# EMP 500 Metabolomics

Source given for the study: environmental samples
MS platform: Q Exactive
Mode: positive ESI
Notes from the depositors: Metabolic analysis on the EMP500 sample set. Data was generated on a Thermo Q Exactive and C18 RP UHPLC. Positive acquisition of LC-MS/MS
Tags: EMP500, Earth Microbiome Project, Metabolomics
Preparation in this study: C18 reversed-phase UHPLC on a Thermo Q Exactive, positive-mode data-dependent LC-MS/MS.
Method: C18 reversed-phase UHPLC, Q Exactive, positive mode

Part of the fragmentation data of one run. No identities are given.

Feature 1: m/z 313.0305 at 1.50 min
vs, over 50%: 60.056 252.979
s, 15 to 50%: 172.063 253.982 313.030
m, 4 to 15%: 70.065 86.096 173.067 189.090 231.111
w, up to 4%: 61.053 61.059 72.081 73.029 84.044 84.081 89.060 110.072 120.081 129.102 188.083 190.093 214.084 232.115 267.990 270.006 295.001 296.003

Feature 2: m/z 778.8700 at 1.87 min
vs, over 50%: 60.056 330.889 389.938
s, 15 to 50%: 328.891 332.887 387.940 391.936
m, 4 to 15%: 84.056 308.013 309.021 310.011 311.019 331.892 388.943 390.941
w, up to 4%: 122.071 229.095 249.973 251.971 265.992 266.999 267.989 278.987 279.994 280.984 329.894 372.911 392.938

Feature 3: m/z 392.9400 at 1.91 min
vs, over 50%: 60.056 332.887
s, 15 to 50%: 333.890
m, 4 to 15%: 251.971 310.011 311.018
w, up to 4%: 61.053 61.059 80.050 171.055 229.096 250.963 252.975 267.990 268.997 312.022 392.939

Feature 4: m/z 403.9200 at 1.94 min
vs, over 50%: 201.077 227.056 279.995 281.993 323.001 324.999 403.917
s, 15 to 50%: 244.083 324.008 344.869
m, 4 to 15%: 131.061 200.069 202.080 228.060 245.089 278.987 281.000 282.995 293.973 295.971 305.974 307.971 333.901 350.880 360.911 374.891 386.891
w, up to 4%: 322.886

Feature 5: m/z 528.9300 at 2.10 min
vs, over 50%: 243.054
m, 4 to 15%: 60.056 86.096 134.058 135.066 201.033 207.055 244.058 260.081 261.063 278.091 286.060 510.921
w, up to 4%: 70.065 72.081 84.044 86.035 93.045 110.071 129.102 136.086 161.082 162.090 219.057 245.050 304.070 481.894 528.932

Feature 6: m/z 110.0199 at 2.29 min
vs, over 50%: 87.004
m, 4 to 15%: 56.965 77.999 79.018 88.004 96.009
w, up to 4%: 72.937 81.034 86.006 88.023 90.948 97.009

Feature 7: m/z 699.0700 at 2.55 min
vs, over 50%: 291.145
s, 15 to 50%: 303.144
m, 4 to 15%: 70.065 86.096 243.124 292.148 320.171 491.103 493.102 681.059
w, up to 4%: 60.056 72.081 84.081 100.051 110.071 206.093 255.123 261.122 273.134 289.129 304.147 308.171 492.108

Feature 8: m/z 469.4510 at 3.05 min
vs, over 50%: 469.451
w, up to 4%: 423.039

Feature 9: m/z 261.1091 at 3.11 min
vs, over 50%: 261.108
m, 4 to 15%: 51.949 56.894 67.054 75.969 84.960 90.977 109.101 120.080 131.085 133.101 139.072 143.085 145.101 147.080 157.101 173.133 181.032 185.132 186.103 197.133

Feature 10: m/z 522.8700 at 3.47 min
vs, over 50%: 522.870
m, 4 to 15%: 68.038 104.107 184.073 479.816

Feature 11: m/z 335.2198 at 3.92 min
vs, over 50%: 95.085 335.218
s, 15 to 50%: 67.054 71.086 79.054 81.070 91.054 93.070 109.101 119.086 155.106
m, 4 to 15%: 69.070 71.049 80.948 83.049 99.081 105.070 107.049 107.085 117.070 121.101 127.039 135.080 137.096 147.080 151.111 161.096 317.210

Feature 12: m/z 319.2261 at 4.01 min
vs, over 50%: 71.086 301.215 319.221
s, 15 to 50%: 67.055 69.070 81.070 91.054 93.070 95.086 99.080 105.070 107.085 109.101 117.070 119.085 121.101 131.085 133.101 141.127 143.086 145.101 155.085 157.101 159.117 169.101 187.111 205.123 283.205

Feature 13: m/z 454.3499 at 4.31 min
vs, over 50%: 367.282
s, 15 to 50%: 351.287 368.283 454.350
m, 4 to 15%: 80.948 367.183
w, up to 4%: 55.070 56.965 78.896 105.070 127.087 130.983 248.126 298.870 329.216 351.808

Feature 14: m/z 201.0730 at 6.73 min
vs, over 50%: 201.073
s, 15 to 50%: 128.143
m, 4 to 15%: 132.968
w, up to 4%: 51.953

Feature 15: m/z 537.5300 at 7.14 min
vs, over 50%: 282.278
s, 15 to 50%: 281.294 299.305
m, 4 to 15%: 64.978 537.535
w, up to 4%: 55.944 152.982 436.913

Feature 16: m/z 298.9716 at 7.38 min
vs, over 50%: 162.998
s, 15 to 50%: 87.044 90.977 184.889
m, 4 to 15%: 73.029 230.985
w, up to 4%: 75.926 80.948 87.977 89.060 95.010 104.009 133.087 135.003 149.177 175.097 190.021

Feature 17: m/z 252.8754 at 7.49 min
vs, over 50%: 184.889
s, 15 to 50%: 194.054
m, 4 to 15%: 73.029
w, up to 4%: 107.107 111.004 133.085 150.101

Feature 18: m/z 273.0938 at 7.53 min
vs, over 50%: 273.094
s, 15 to 50%: 230.140 231.124 232.069
m, 4 to 15%: 72.098 104.008 150.995 167.080 231.145
w, up to 4%: 59.055

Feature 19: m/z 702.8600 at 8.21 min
vs, over 50%: 226.951
s, 15 to 50%: 90.977 158.964 362.925
m, 4 to 15%: 64.978 294.939
w, up to 4%: 85.953 120.090 162.945 167.980 220.979 253.901 309.166 322.302 428.321 430.917 543.709

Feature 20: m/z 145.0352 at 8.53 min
vs, over 50%: 84.960 122.019
s, 15 to 50%: 102.970 121.966
m, 4 to 15%: 56.965 62.929 97.008 99.044 118.967 120.981 127.039
w, up to 4%: 57.034 69.034 71.049 81.034 85.028 85.040 85.963 90.948 97.028 103.956 104.008 109.028 116.972 119.975 125.986 126.972 138.991

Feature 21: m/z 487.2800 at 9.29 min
vs, over 50%: 73.029 89.060
s, 15 to 50%: 133.086
m, 4 to 15%: 60.668 80.608 92.489 291.464
